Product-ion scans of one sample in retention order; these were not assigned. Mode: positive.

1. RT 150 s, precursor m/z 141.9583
mz,intensity
115.001,100

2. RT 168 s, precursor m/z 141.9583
mz,intensity
100.931,100

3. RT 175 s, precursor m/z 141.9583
mz,intensity
100.932,100
100.994,5
136.839,9

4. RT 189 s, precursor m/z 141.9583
mz,intensity
100.949,100

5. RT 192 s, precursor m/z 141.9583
mz,intensity
100.931,53
103.055,100

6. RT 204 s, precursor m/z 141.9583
mz,intensity
100.932,100

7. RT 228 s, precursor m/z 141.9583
mz,intensity
100.893,100
100.932,31

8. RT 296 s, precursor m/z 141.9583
mz,intensity
108.043,100
139.727,16

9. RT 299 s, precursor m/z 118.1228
mz,intensity
100.111,100

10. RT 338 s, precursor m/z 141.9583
mz,intensity
109.052,100
109.072,13

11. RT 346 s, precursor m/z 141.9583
mz,intensity
100.932,52
101.041,15
103.616,100
103.658,4

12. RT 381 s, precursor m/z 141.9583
mz,intensity
100.943,100
100.972,6

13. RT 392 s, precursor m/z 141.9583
mz,intensity
108.043,100

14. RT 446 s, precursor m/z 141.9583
mz,intensity
108.045,100
108.082,4

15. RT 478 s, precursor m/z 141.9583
mz,intensity
126.044,40
139.053,100

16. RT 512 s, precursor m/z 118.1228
mz,intensity
117.058,100

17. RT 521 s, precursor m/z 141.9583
mz,intensity
100.942,56
106.063,100
108.046,93
139.053,7

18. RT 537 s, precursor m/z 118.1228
mz,intensity
109.859,100

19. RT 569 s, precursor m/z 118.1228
mz,intensity
117.057,100

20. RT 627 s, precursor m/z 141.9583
mz,intensity
100.931,79
139.053,100

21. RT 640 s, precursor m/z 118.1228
mz,intensity
118.086,100

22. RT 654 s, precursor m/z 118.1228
mz,intensity
102.046,100
116.048,15

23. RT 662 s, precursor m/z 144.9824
mz,intensity
103.955,100
115.053,41
128.059,15

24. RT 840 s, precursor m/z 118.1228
mz,intensity
102.927,100

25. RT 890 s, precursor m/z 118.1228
mz,intensity
110.418,100

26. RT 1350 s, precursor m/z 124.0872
mz,intensity
124.087,100
124.106,96

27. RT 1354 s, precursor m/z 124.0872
mz,intensity
107.060,48
124.087,100

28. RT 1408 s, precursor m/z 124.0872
mz,intensity
120.243,22
124.087,100

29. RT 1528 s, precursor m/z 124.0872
mz,intensity
124.087,100

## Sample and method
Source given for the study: Environmental
Acquired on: Agilent 6545 LC/Q-TOF
This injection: medium: GAM medium; treatment: Vorinostat
Title: Drug metabolism by the human gut microbiome
MassIVE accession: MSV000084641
